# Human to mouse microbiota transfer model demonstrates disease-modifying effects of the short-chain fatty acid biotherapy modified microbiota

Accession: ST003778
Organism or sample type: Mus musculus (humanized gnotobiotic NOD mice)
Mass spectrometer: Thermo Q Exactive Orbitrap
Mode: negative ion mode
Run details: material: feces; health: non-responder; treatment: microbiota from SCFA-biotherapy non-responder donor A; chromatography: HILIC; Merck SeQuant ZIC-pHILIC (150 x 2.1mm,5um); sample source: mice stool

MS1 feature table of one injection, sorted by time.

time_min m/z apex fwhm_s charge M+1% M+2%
8.27 278.1021 3.1e5 13 - - -
8.29 258.9608 5.8e5 13 - - -
8.29 225.0071 4.7e5 28 - - -
8.29 280.1184 4.4e5 30 - - -
8.29 633.2933 4.1e5 18 - - -
8.29 299.1249 4.0e5 16 - - -
8.29 185.0090 3.3e5 13 - - -
8.29 349.1398 3.2e5 36 - - -
8.29 248.1137 2.8e5 22 - - -
8.29 292.1412 2.8e5 9 - - -
8.29 317.1352 2.7e5 9 - - -
8.29 97.0292 2.7e5 17 - - -
8.30 359.0974 1.7e6 27 - - -
8.30 278.1146 5.6e5 31 - - -
8.30 218.1224 5.6e5 39 - - -
8.30 158.0456 5.0e5 48 - - -
8.30 331.0826 4.8e5 23 - - -
8.30 503.2483 4.8e5 26 - - -
8.30 223.0458 3.1e5 7 - - -
8.30 203.0831 2.7e5 5 - - -
8.32 276.1094 9.1e5 22 - - -
8.32 288.0808 7.9e5 38 - - -
8.32 117.0555 6.3e5 33 - - -
8.32 399.0823 6.1e5 16 - - -
8.32 349.1610 4.3e5 40 - - -
8.32 315.1081 4.0e5 5 - - -
8.32 127.0034 3.9e5 16 - - -
8.32 296.0770 3.2e5 12 - - -
8.32 265.1191 3.0e5 8 - - -
8.32 265.0375 3.0e5 9 - - -
8.32 269.1016 2.8e5 13 - - -
8.33 99.0449 1.3e6 19 - - -
8.33 271.0939 5.4e5 19 - - -
8.33 152.0351 4.6e5 27 - - -
8.33 197.0562 3.9e5 44 - - -
8.33 406.1980 3.4e5 7 - - -
8.33 237.0767 3.1e5 21 - - -
8.33 414.1126 3.0e5 9 - - -
8.35 161.0313 1.2e6 16 - - -
8.35 226.0177 7.8e5 13 - - -
8.35 222.1246 6.7e5 28 - - -
8.35 379.1745 6.3e5 29 - - -
8.35 163.0067 5.6e5 10 - - -
8.35 350.0717 3.9e5 12 - - -
8.35 185.6031 3.4e5 15 - - -
8.35 378.1770 3.3e5 9 - - -
8.36 141.0191 1.9e6 15 - - -
8.36 372.2135 7.1e5 17 - - -
8.36 217.0907 5.8e5 35 - - -
8.36 350.1832 3.7e5 12 - - -
8.36 353.1358 3.3e5 13 - - -
8.36 186.0406 3.0e5 13 - - -
8.36 313.1411 2.6e5 6 - - -
8.38 155.0712 1.2e6 28 - - -
8.38 126.0670 6.8e5 12 - - -
8.38 504.2923 5.5e5 21 - - -
8.38 376.1519 5.0e5 61 - - -
8.38 241.0351 4.9e5 23 - - -
8.38 343.1294 4.4e5 20 - - -
8.38 257.0784 3.0e5 14 - - -
8.39 219.1064 6.5e5 42 - - -
8.39 300.0719 5.3e5 26 - - -
8.39 113.0354 3.4e5 22 - - -
8.39 247.0277 3.3e5 8 - - -
8.39 229.0904 3.3e5 7 - - -
8.39 153.0389 2.5e5 7 - - -
8.39 453.1011 2.5e5 6 - - -
8.41 181.0979 3.7e5 14 - - -
8.41 276.0735 3.0e5 10 - - -
8.41 257.1025 2.8e5 7 - - -
8.41 218.0747 2.7e5 10 - - -
8.42 171.0660 5.5e5 53 - - -
8.42 243.0982 4.1e5 40 - - -
8.42 274.0926 3.3e5 5 - - -
8.42 301.1402 3.1e5 9 - - -
8.44 161.0713 6.6e5 10 - - -
8.44 377.1341 3.6e5 9 - - -
8.44 430.1338 2.9e5 10 - - -
8.45 371.2657 2.1e6 44 - - -
8.45 389.1075 3.5e5 12 - - -
8.45 275.1249 3.5e5 15 - - -
8.47 103.0399 1.0e6 18 - - -
8.47 276.1449 4.9e5 28 - - -
8.47 283.0639 4.9e5 16 - - -
8.47 108.0452 4.9e5 38 - - -
8.47 303.1081 4.0e5 6 - - -
8.47 369.1176 3.7e5 23 - - -
8.47 233.0120 3.6e5 15 - - -
8.47 227.0925 3.3e5 11 - - -
8.47 274.1288 3.1e5 5 - - -
8.47 449.1058 2.8e5 7 - - -
8.48 289.0640 1.3e6 19 - - -
8.48 579.1338 8.3e5 33 - - -
8.48 315.1672 7.2e5 25 - - -
8.48 309.1455 4.9e5 44 - - -
8.48 113.0606 3.9e5 13 - - -
8.48 281.0332 2.9e5 15 - - -
8.48 436.1236 2.7e5 5 - - -
8.50 216.0508 1.6e6 17 - - -
8.50 272.0595 6.8e5 26 - - -
8.50 567.1344 4.8e5 10 - - -
8.50 184.0249 4.0e5 10 - - -
8.50 290.1026 3.7e5 12 - - -
8.50 293.1143 3.7e5 11 - - -
8.50 344.1825 3.1e5 8 - - -
8.51 385.1133 2.2e6 27 1 26 -
8.51 190.0728 1.1e6 17 - - -
8.51 399.2717 8.5e5 41 - - -
8.51 172.0330 6.3e5 15 - - -
8.51 297.1095 4.2e5 10 - - -
8.51 267.1234 3.5e5 47 - - -
8.53 232.0832 1.6e6 17 - - -
8.53 136.9912 7.0e5 15 - - -
8.53 198.0406 6.0e5 34 - - -
8.53 410.1084 4.2e5 18 - - -
8.53 191.0827 4.0e5 13 - - -
8.53 191.0922 3.7e5 20 - - -
8.53 215.1287 2.7e5 9 - - -
8.53 127.8970 2.7e5 8 - - -
8.54 386.1458 6.5e5 16 - - -
8.54 111.0086 6.3e5 12 - - -
8.54 239.0668 4.6e5 20 - - -
8.54 315.1075 4.2e5 10 - - -
8.54 174.0556 3.3e5 14 - - -
8.54 432.1499 3.1e5 26 - - -
8.54 137.0242 2.9e5 8 - - -
8.56 249.0876 1.2e6 22 - - -
8.56 178.0507 7.1e5 18 - - -
8.56 318.1181 4.3e5 35 - - -
8.56 253.0828 3.8e5 21 - - -
8.56 321.0280 3.6e5 10 - - -
8.56 398.1413 3.3e5 6 - - -
8.56 317.0857 3.2e5 5 - - -
8.56 435.1754 2.8e5 7 - - -
8.57 142.0507 2.5e6 57 - - -
8.57 206.9965 1.3e6 14 - - -
8.57 299.1245 6.8e5 32 - - -
8.57 220.0727 6.4e5 35 - - -
8.57 290.0668 4.3e5 34 - - -
8.57 356.0938 4.3e5 21 - - -
8.57 164.0714 3.9e5 26 - - -
8.57 563.1449 3.5e5 17 - - -
8.57 85.0293 3.4e5 67 - - -
8.57 220.0619 3.2e5 33 - - -
8.59 217.0826 1.1e6 14 - - -
8.59 306.1459 8.1e5 15 - - -
8.59 215.0663 5.4e5 65 - - -
8.59 244.0459 4.4e5 18 - - -
8.59 306.0968 3.4e5 9 - - -
8.59 188.1119 2.9e5 10 - - -
8.59 354.0893 2.8e5 6 - - -
8.59 186.0406 2.5e5 11 - - -
8.60 385.1426 1.2e6 18 - - -
8.60 129.0556 5.5e5 33 - - -
8.60 157.0867 5.0e5 41 - - -
8.60 219.0063 4.3e5 15 - - -
8.60 287.1251 3.5e5 5 - - -
8.62 221.0123 9.9e5 16 - - -
8.62 260.0857 5.0e5 21 - - -
8.62 339.1199 4.6e5 11 - - -
8.62 244.0719 3.9e5 16 - - -
8.62 347.1468 3.6e5 5 - - -
8.62 278.1020 2.7e5 15 - - -
8.62 219.1750 2.6e5 11 - - -
8.63 262.1192 7.2e5 15 - - -
8.63 219.0873 6.5e5 33 - - -
8.63 381.1297 6.0e5 28 - - -
8.63 283.0816 4.2e5 45 - - -
8.63 162.0770 4.2e5 13 - - -
8.63 258.0699 4.0e5 15 - - -
8.63 383.1265 3.9e5 26 - - -
8.63 350.0891 3.4e5 36 - - -
8.63 308.0772 3.3e5 11 - - -
8.63 112.0402 3.1e5 28 - - -
8.63 223.0719 3.1e5 5 - - -
8.63 465.1509 3.1e5 8 - - -
8.63 373.1121 2.9e5 8 - - -
8.63 291.1090 2.7e5 10 - - -
8.65 163.0398 1.7e6 14 - - -
8.65 285.0613 9.7e5 85 - - -
8.65 270.1102 6.9e5 52 - - -
8.65 212.1033 3.9e5 25 - - -
8.65 291.0716 3.3e5 15 - - -
8.65 349.1991 2.9e5 5 - - -
8.65 156.0599 2.4e5 6 - - -
8.66 287.0923 1.9e6 16 - - -
8.66 165.0414 1.8e6 15 - - -
8.66 345.1777 6.8e5 59 - - -
8.66 166.9819 6.6e5 14 - - -
8.66 229.1188 5.8e5 64 - - -
8.66 132.0664 5.0e5 15 - - -
8.66 177.0674 4.7e5 17 - - -
8.66 248.1034 3.3e5 7 - - -
8.66 333.1092 2.9e5 10 - - -
8.68 261.0616 1.2e6 38 - - -
8.68 421.1317 2.9e5 13 - - -
8.68 188.0642 2.5e5 6 - - -
8.69 189.0397 2.6e6 35 - - -
8.69 202.1082 2.1e6 36 1 12 -
8.69 317.1136 9.8e5 24 - - -
